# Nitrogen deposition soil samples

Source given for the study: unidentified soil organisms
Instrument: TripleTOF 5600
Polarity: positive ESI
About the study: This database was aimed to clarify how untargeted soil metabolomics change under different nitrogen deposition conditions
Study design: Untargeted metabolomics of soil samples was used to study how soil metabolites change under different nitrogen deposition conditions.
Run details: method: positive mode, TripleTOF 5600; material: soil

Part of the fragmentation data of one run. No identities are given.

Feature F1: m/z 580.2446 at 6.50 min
83.051; 100
227.091; 61
245.104; 49
327.148; 39
209.083; 29
101.061; 16
489.194; 15
328.145; 14
309.133; 13
127.039; 11
453.171; 10
55.058; 9
81.034; 7
435.169; 6
228.093; 5
490.190; 5
97.030; 4
109.028; 3
471.205; 3
453.198; 3
409.183; 3
389.150; 3

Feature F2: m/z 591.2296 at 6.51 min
409.134; 100
83.050; 63
591.223; 46
227.094; 36
327.100; 36
327.142; 26
237.096; 23
410.147; 23
428.157; 22
209.078; 18
245.105; 17
101.060; 17
381.132; 16
349.112; 15
278.256; 13
265.100; 13
97.029; 12
491.172; 12
249.068; 11
55.059; 11
313.078; 10
297.108; 9

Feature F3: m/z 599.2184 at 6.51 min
599.218; 100
83.050; 41
499.164; 34
425.111; 31
399.111; 29
227.091; 25
336.099; 14
281.068; 14
499.669; 13
97.029; 13
327.137; 10
365.088; 8
436.148; 8
139.008; 8
101.059; 7
287.112; 7
185.080; 7
379.072; 7
249.043; 7
507.148; 6
235.027; 6
337.060; 6

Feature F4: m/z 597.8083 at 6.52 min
83.051; 100
227.092; 79
327.144; 69
245.102; 55
489.197; 27
328.149; 25
228.095; 20
209.082; 16
101.061; 16
490.201; 15
246.106; 14
309.131; 13
84.054; 11
55.057; 10
471.183; 9
127.040; 8
472.194; 8
97.029; 7
453.182; 7
210.086; 6
310.135; 5
454.174; 5

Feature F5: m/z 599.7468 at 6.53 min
83.050; 100
227.092; 54
327.144; 48
499.666; 35
425.115; 19
411.125; 16
97.029; 16
55.057; 14
101.060; 13
499.163; 13
426.118; 12
529.190; 12
399.114; 11
281.070; 11
349.127; 10
235.028; 10
336.097; 10
409.156; 9
139.007; 9
309.132; 8
593.224; 8
511.183; 8

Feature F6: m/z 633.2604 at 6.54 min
338.269; 100
320.269; 35
339.116; 35
610.217; 31
560.183; 30
177.053; 29
616.361; 18
225.078; 17
272.256; 16
307.100; 15
340.145; 15
153.056; 14
256.274; 13
349.107; 12
615.368; 12
610.190; 12
318.250; 11
139.005; 11
303.225; 11
145.027; 10
349.132; 9
339.132; 9

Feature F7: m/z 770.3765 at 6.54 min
441.191; 100
409.164; 54
339.126; 42
471.195; 35
369.135; 29
633.272; 27
453.192; 21
153.055; 21
307.099; 18
455.227; 16
216.079; 13
319.106; 12
499.169; 12
331.156; 8
651.283; 8
359.209; 6
279.101; 6
590.216; 5
591.233; 5
443.222; 5
753.451; 5
251.113; 4

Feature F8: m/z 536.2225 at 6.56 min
281.050; 100
297.064; 77
536.220; 54
383.107; 42
503.111; 41
229.039; 30
401.114; 30
124.994; 28
211.026; 25
69.036; 24
415.035; 21
326.967; 21
487.147; 20
315.082; 17
321.123; 14
147.067; 13
469.148; 13
469.128; 11
384.119; 10
493.179; 10
519.124; 9
450.164; 8

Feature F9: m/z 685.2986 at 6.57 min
481.165; 100
583.241; 38
449.116; 20
583.203; 19
451.119; 17
355.068; 12
583.269; 12
466.138; 10
341.018; 9
481.130; 9
419.093; 7
80.054; 6
147.062; 4
469.153; 3

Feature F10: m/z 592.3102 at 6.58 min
293.142; 100
209.081; 90
131.050; 78
353.144; 63
163.077; 45
423.169; 45
161.059; 45
301.149; 29
455.206; 29
321.105; 26
199.079; 22
191.072; 20
179.074; 18
353.160; 16
85.066; 14
263.130; 14
289.083; 11
155.112; 10
441.205; 9
353.133; 8
177.055; 7
103.056; 6

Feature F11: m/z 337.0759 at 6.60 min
277.088; 100
301.219; 87
193.118; 28
83.083; 27
139.072; 24
55.057; 15
157.088; 13

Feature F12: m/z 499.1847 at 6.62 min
287.070; 100
182.029; 78
213.068; 42
499.190; 42
327.100; 34
467.166; 24
254.082; 23
214.072; 22
228.089; 21
255.089; 20
287.113; 19
179.076; 19
200.035; 19
112.022; 17
359.115; 11
192.052; 10
292.107; 10
85.015; 10
218.068; 8
205.066; 8
176.047; 8
154.029; 7

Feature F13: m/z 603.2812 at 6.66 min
209.083; 100
293.135; 68
501.217; 49
399.145; 37
191.073; 33
367.107; 21
85.066; 20
57.072; 18
309.137; 15
291.158; 12
181.085; 11
367.127; 10
309.122; 9
245.081; 8
210.083; 7
176.084; 7
167.070; 7
149.065; 6
207.068; 6
131.045; 6
181.049; 5
162.068; 4

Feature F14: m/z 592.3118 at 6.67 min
293.138; 100
209.085; 65
131.048; 35
191.070; 28
295.250; 18
231.085; 16
179.070; 15
297.272; 14
161.063; 14
280.265; 14
393.186; 13
423.191; 12
321.116; 10
163.078; 10
147.042; 8
575.303; 8
323.131; 8
177.053; 8
215.124; 7
119.053; 6
147.053; 6
85.066; 5

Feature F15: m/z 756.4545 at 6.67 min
739.419; 100
395.296; 25
413.300; 23
269.192; 19
287.199; 13
431.303; 10
251.183; 7
415.243; 5
129.054; 5
374.231; 3
147.065; 3
95.085; 2

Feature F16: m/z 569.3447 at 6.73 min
291.186; 100
301.135; 22
301.148; 22
281.263; 19
163.072; 15
280.254; 10
280.279; 10
282.265; 7
132.052; 5
263.234; 2

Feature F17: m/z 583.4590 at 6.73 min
279.232; 100
297.239; 70
280.275; 52
316.230; 36
313.179; 34
580.352; 26
251.204; 26
315.189; 22
243.211; 21
291.196; 14
280.238; 14
280.256; 14
263.242; 13
261.212; 13
269.204; 9
210.183; 8
491.347; 6
107.088; 6
245.225; 4
99.046; 3
79.053; 2

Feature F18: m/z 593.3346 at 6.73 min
296.260; 100
279.232; 88
593.341; 22
323.130; 19
291.198; 13
280.259; 12
261.225; 9
199.025; 9
297.261; 7
263.244; 5
209.193; 5
109.102; 5
325.127; 4
323.280; 4
307.137; 4
280.238; 4
279.092; 4
243.208; 4
575.354; 3
123.117; 3
293.135; 2
69.073; 2

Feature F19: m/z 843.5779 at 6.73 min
558.359; 100
575.367; 79
688.326; 25
307.173; 8
558.389; 8
688.290; 7
586.266; 6
530.371; 6
400.277; 5
339.127; 5
586.233; 5
281.261; 4
279.228; 4
332.195; 3
307.098; 3
307.142; 3
687.287; 3
280.203; 3
445.279; 3
383.305; 2
377.136; 2
86.094; 2

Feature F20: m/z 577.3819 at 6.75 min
307.158; 100
577.384; 16
291.165; 11
559.377; 6
559.348; 5
325.168; 4
559.359; 3
308.158; 2
560.382; 2
157.134; 1
309.174; 1

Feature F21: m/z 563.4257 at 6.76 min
293.208; 100
275.186; 48
527.392; 24
545.398; 17
293.182; 11
292.192; 8
291.190; 5
527.417; 3
301.204; 2
324.132; 2
173.078; 2
131.049; 2
292.118; 2
163.076; 2
293.122; 2
289.200; 2
273.169; 2
291.095; 2
323.128; 1
394.171; 1
162.065; 1
294.211; 1

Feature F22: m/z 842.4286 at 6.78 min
687.312; 100
585.242; 87
483.180; 51
359.126; 18
323.116; 16
461.212; 15
307.084; 14
217.088; 12
705.313; 11
339.118; 10
309.071; 9
185.065; 8
423.177; 7
553.207; 6
501.176; 6
451.155; 5
280.262; 5
705.344; 5
603.255; 5
563.163; 5
310.091; 4
215.037; 4

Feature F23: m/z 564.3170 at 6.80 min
296.256; 100
303.163; 95
279.233; 47
265.094; 36
427.214; 32
320.266; 29
251.201; 26
293.213; 25
325.147; 25
269.212; 24
297.112; 22
161.063; 19
131.049; 16
547.295; 13
427.200; 11
163.077; 9
276.185; 9
149.030; 9
135.115; 8
395.179; 7
85.030; 7
137.060; 6

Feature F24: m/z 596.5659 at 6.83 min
281.267; 100
280.264; 95
264.241; 24
263.237; 22
246.227; 14
318.240; 12
245.224; 11
179.181; 5
297.261; 4
95.088; 3
137.094; 3
298.269; 3
161.134; 3
163.147; 3
121.100; 3
147.116; 3
81.071; 3
109.101; 3
135.119; 3
83.088; 3
320.250; 2
175.146; 2

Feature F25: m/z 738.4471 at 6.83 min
430.301; 100
540.332; 100
738.450; 64
429.290; 59
318.240; 58
539.331; 57
412.271; 53
280.270; 39
441.217; 38
297.229; 34
298.224; 31
443.201; 27
129.056; 27
648.435; 27
411.285; 21
394.295; 21
147.065; 19
576.327; 19
315.223; 19
314.294; 18
441.316; 16
430.287; 16

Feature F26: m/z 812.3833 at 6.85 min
351.120; 100
453.189; 67
421.163; 38
319.101; 18
693.318; 15
515.353; 13
323.126; 12
425.186; 12
321.107; 10
794.495; 8
320.254; 8
675.262; 7
411.145; 7
513.186; 7
675.301; 6
353.133; 5
573.202; 5
291.105; 5
517.131; 5
515.244; 5
280.270; 5
352.115; 4

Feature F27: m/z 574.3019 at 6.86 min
353.142; 100
321.113; 91
289.081; 47
167.070; 34
296.266; 26
191.067; 26
199.077; 23
280.262; 21
261.098; 17
538.309; 16
538.259; 16
455.220; 15
290.095; 12
289.111; 12
149.025; 11
279.130; 9
279.246; 9
278.095; 9
133.063; 8
107.085; 7
399.226; 7
351.187; 7

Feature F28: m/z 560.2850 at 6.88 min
279.124; 100
339.124; 56
179.070; 30
307.100; 20
151.039; 19
161.061; 19
215.070; 18
441.189; 17
318.241; 15
133.069; 13
172.053; 11
147.044; 6
195.064; 6
409.173; 6
149.057; 5
157.064; 5
146.072; 4
85.063; 4
105.070; 4
187.083; 3
162.068; 2
263.134; 2

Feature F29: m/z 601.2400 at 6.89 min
353.103; 100
305.079; 88
481.163; 86
337.105; 75
290.273; 62
318.235; 55
335.094; 46
320.238; 38
499.162; 38
307.095; 29
435.123; 29
161.060; 27
338.119; 26
215.062; 25
439.157; 23
242.247; 22
499.190; 19
277.216; 19
133.065; 18
247.072; 18
424.126; 17
107.052; 14

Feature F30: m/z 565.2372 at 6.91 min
279.119; 100
298.258; 46
286.122; 45
463.179; 29
161.060; 17

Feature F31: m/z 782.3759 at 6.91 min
321.112; 100
483.174; 56
663.301; 41
193.088; 36
451.153; 30
423.189; 29
357.140; 20
323.115; 19
645.271; 18
199.075; 15
421.250; 15
782.378; 12
473.194; 12
161.060; 11
229.078; 11
177.056; 11
391.162; 11
137.061; 10
359.119; 10
339.126; 10
320.260; 10
704.356; 9

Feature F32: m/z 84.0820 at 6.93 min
42.037; 100
41.042; 14
43.058; 14
41.047; 11
57.937; 10

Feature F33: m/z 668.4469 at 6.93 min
296.260; 100
279.229; 41
261.222; 18
251.236; 17
163.107; 14
80.053; 7
318.243; 7

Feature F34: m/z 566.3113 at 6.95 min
133.063; 100
269.112; 68
280.270; 66
147.084; 50
267.099; 47
307.128; 44
193.089; 43
237.150; 42
163.073; 40
107.048; 39
121.065; 36
227.071; 25
177.091; 17
314.103; 15
177.061; 11
147.074; 10
131.111; 9
105.068; 9
189.087; 6
159.077; 5
131.052; 5

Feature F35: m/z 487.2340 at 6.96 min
223.096; 100
419.142; 30
119.083; 20
131.047; 19
451.277; 15
193.086; 15
159.048; 14
285.106; 6
161.060; 5

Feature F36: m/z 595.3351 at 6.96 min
280.264; 100
245.226; 18
263.235; 14
263.248; 10
296.263; 7
297.259; 7
221.224; 5
81.073; 4
179.183; 4
317.210; 4
163.149; 3
147.114; 3
121.106; 3
161.131; 3
95.086; 3
135.117; 2
123.117; 2
317.116; 2
298.264; 2
175.151; 2
97.101; 2
595.330; 2

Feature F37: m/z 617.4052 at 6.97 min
320.257; 100
319.246; 10
318.236; 10
289.177; 7
307.192; 7
319.274; 3
167.034; 3
272.262; 2
321.257; 2
256.266; 1
163.073; 1
263.198; 1

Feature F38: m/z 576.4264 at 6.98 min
280.263; 100
149.023; 36
263.238; 23
279.161; 17
245.222; 12
205.087; 11
245.235; 6
559.303; 4
280.231; 4
133.100; 4
147.125; 4
135.118; 3
149.136; 3
109.102; 3
83.084; 3
81.072; 3
318.241; 3
161.136; 2
184.171; 2
95.086; 2
320.253; 2
296.249; 2

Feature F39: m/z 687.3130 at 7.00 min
483.181; 100
585.247; 70
687.315; 57
451.160; 52
137.060; 27
436.120; 23
359.126; 22
553.217; 19
409.204; 17
390.230; 12
390.308; 12
296.252; 11
345.115; 10
321.106; 7
468.155; 6
296.273; 6
450.153; 6
346.128; 5
553.248; 5
297.261; 5
293.120; 5
279.238; 5

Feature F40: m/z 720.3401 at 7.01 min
425.194; 100
720.333; 77
499.168; 76
337.103; 50
467.141; 49
425.283; 41
305.079; 40
667.416; 29
667.587; 29
305.103; 25
334.237; 21
323.129; 21
307.099; 20
277.084; 19
453.201; 18
107.052; 18
179.067; 17
161.060; 16
318.241; 15
306.120; 15
151.038; 14
133.101; 13

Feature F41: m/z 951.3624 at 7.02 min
475.172; 100
318.240; 24
645.253; 21
849.371; 16
715.291; 9
747.302; 7
137.059; 5
475.222; 4
361.124; 3
747.286; 2

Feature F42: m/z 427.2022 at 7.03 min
293.110; 100
137.060; 74
261.084; 44
203.086; 41
325.139; 40
232.088; 38
231.082; 38
161.060; 35
138.065; 34
202.079; 33
221.089; 29
204.093; 26
260.080; 26
292.100; 25
291.102; 24
248.082; 23
162.065; 19
278.087; 18
262.088; 17
249.091; 16
324.132; 16
323.119; 16

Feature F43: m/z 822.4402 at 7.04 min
323.128; 100
425.193; 87
296.262; 56
291.102; 47
279.234; 16
199.077; 11
161.062; 10
137.061; 9
544.295; 8
278.249; 7
149.022; 4
339.129; 3
292.112; 1

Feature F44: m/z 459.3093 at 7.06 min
167.070; 100
441.294; 38
113.022; 33
423.295; 18
221.050; 16
109.104; 15
377.327; 8
119.088; 7
193.092; 6
95.085; 5
239.061; 4
187.149; 4
423.269; 3
105.069; 3
381.214; 3
353.192; 3
175.033; 2
123.113; 2

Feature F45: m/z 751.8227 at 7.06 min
263.103; 100
231.085; 77
539.197; 68
161.059; 53
291.109; 46
137.059; 45
199.078; 45
69.035; 44
469.102; 44
291.088; 39
248.083; 38
276.073; 29
260.081; 26
155.067; 25
241.106; 23
133.061; 22
259.071; 17
453.181; 17
401.124; 16
367.127; 15
202.064; 15
711.307; 14

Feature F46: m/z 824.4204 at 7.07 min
285.113; 100
253.087; 35
483.178; 14
323.122; 10
687.317; 9
280.272; 7
425.181; 7
426.202; 7
705.322; 5
585.243; 5
161.060; 4
603.241; 4
291.108; 4
815.333; 4
451.156; 4
297.256; 4
425.214; 4
359.127; 3
687.349; 3
585.213; 3
585.259; 3
325.131; 3

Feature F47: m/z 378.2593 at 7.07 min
129.022; 100
185.080; 71
100.113; 62
111.014; 20
80.048; 13
80.056; 9
79.053; 4
68.999; 4

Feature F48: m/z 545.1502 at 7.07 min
292.105; 100
324.132; 94
545.154; 67
291.102; 52
323.128; 49
426.197; 41
137.059; 33
161.060; 28
517.149; 18
199.076; 16
138.062; 16
260.082; 14
162.064; 12
394.177; 11
261.089; 11
231.081; 10
425.191; 10
489.148; 7
528.137; 6
200.073; 6
515.148; 6
277.081; 6

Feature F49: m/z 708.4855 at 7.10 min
708.482; 100
691.470; 50
133.086; 25
318.241; 21
233.196; 15
413.221; 15
177.114; 15
691.444; 13
89.063; 8
413.197; 8
320.255; 7
209.117; 6
149.097; 5
282.280; 2

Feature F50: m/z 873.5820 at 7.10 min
457.224; 100
576.314; 87
193.086; 81
425.194; 73
323.127; 58
161.060; 42
280.264; 28
527.263; 28
179.072; 23
263.129; 21
291.101; 16
295.157; 12
296.260; 12
297.260; 10
393.165; 10
199.077; 9
704.444; 8
263.237; 6
301.143; 6
137.060; 6
163.076; 5
426.196; 5

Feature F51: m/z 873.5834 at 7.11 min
193.085; 100
457.219; 93
576.314; 68
425.194; 63
323.127; 61
161.059; 39
291.104; 25
280.262; 23
527.263; 21
318.237; 21
179.071; 20
393.172; 18
263.128; 12
295.152; 10
199.077; 10
576.274; 9
301.141; 9
297.265; 6
458.229; 5
320.256; 5
296.251; 4
324.134; 4

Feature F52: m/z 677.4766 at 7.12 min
380.211; 100
334.201; 38
669.441; 37
631.478; 32
280.263; 11
631.450; 8
382.225; 6
281.268; 5

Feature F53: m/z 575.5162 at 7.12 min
193.084; 100
161.058; 43
393.166; 41
291.100; 37
425.195; 37
179.070; 33
296.260; 32
323.128; 28
199.073; 14
133.064; 14
295.136; 12
457.232; 11
263.128; 11
301.138; 9
163.073; 9
137.059; 7
263.236; 7
457.209; 7
153.131; 6
131.047; 6
57.069; 6
151.143; 6

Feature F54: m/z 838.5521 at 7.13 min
193.087; 100
319.244; 91
838.541; 83
320.258; 68
318.245; 63
291.104; 42
323.133; 31
543.347; 30
440.309; 22
161.057; 20
541.323; 18
457.228; 17
425.195; 16
803.469; 15
541.216; 12
541.298; 12
431.243; 11
279.233; 9
625.249; 7
280.264; 4
69.040; 4
163.078; 3

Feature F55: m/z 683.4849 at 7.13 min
388.345; 100
143.105; 52
296.250; 52
647.432; 31
388.326; 30
401.352; 24
683.491; 24
386.149; 18
341.016; 11
279.242; 10
429.082; 6
91.054; 6
318.216; 5
318.244; 5
279.217; 5
221.080; 4
100.112; 3

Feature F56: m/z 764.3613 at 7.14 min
483.182; 100
451.156; 75
585.248; 68
469.255; 65
319.237; 27
322.113; 25
543.200; 24
585.226; 23
451.141; 20
321.123; 18
137.070; 17
327.102; 17
322.125; 17
645.258; 14
645.276; 14
469.277; 14
318.275; 13
307.106; 13
291.098; 13
467.172; 12
318.237; 12
321.109; 10

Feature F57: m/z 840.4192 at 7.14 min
433.168; 100
721.318; 72
543.295; 41
601.250; 40
840.430; 38
318.246; 36
337.106; 36
137.060; 31
721.344; 30
425.138; 30
295.099; 28
145.085; 28
457.166; 24
545.150; 22
619.250; 22
326.116; 20
721.289; 18
401.135; 17
499.172; 17
296.255; 16
161.060; 15
467.151; 13

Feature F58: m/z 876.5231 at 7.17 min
581.271; 100
318.240; 92
193.084; 12
317.137; 4
161.058; 4
163.077; 2
582.274; 2
876.536; 1
323.143; 1

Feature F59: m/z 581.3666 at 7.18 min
193.086; 100
161.059; 34
163.077; 18
291.100; 12
317.133; 11
133.067; 8
323.129; 7
131.050; 7
105.072; 4
285.110; 3
457.224; 3
199.078; 3
479.213; 3
159.044; 2
137.063; 2
103.055; 2
162.060; 2
263.107; 2
194.086; 2
295.160; 1

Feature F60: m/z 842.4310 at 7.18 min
317.142; 100
441.190; 93
425.208; 56
179.069; 43
323.122; 36
161.063; 30
322.128; 29
339.121; 28
301.135; 28
483.181; 28
291.104; 26
279.118; 24
307.096; 22
723.357; 22
687.305; 21
527.260; 21
131.050; 21
789.427; 20
423.172; 19
199.081; 18
339.096; 17
527.195; 17

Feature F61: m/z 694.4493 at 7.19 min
557.375; 100
497.355; 98
694.457; 92
399.254; 47
261.223; 33
419.313; 30
599.389; 29
617.387; 22
617.409; 22
97.066; 22
147.119; 21
479.340; 19
437.350; 18
419.344; 18
223.140; 17
267.192; 14
497.384; 13
100.118; 12
340.283; 11
659.415; 8
437.326; 6
227.174; 4

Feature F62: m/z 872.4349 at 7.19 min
296.258; 100
297.261; 63
279.235; 24
433.162; 15
193.086; 13
309.132; 10
457.220; 10
161.057; 9
207.061; 7
471.160; 6
457.163; 6
601.262; 6
194.092; 6
425.204; 6
324.123; 6
576.307; 6
323.129; 6
278.252; 6
577.335; 5
309.110; 5
458.235; 5
597.253; 5

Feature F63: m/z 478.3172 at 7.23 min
181.089; 100
107.049; 98
221.051; 91
461.285; 68
239.056; 63
167.071; 50
131.104; 31
149.130; 22
237.149; 21
113.029; 19
333.285; 16
81.074; 16
75.049; 12
405.228; 9
237.162; 7
135.117; 5
133.065; 5
46.067; 3
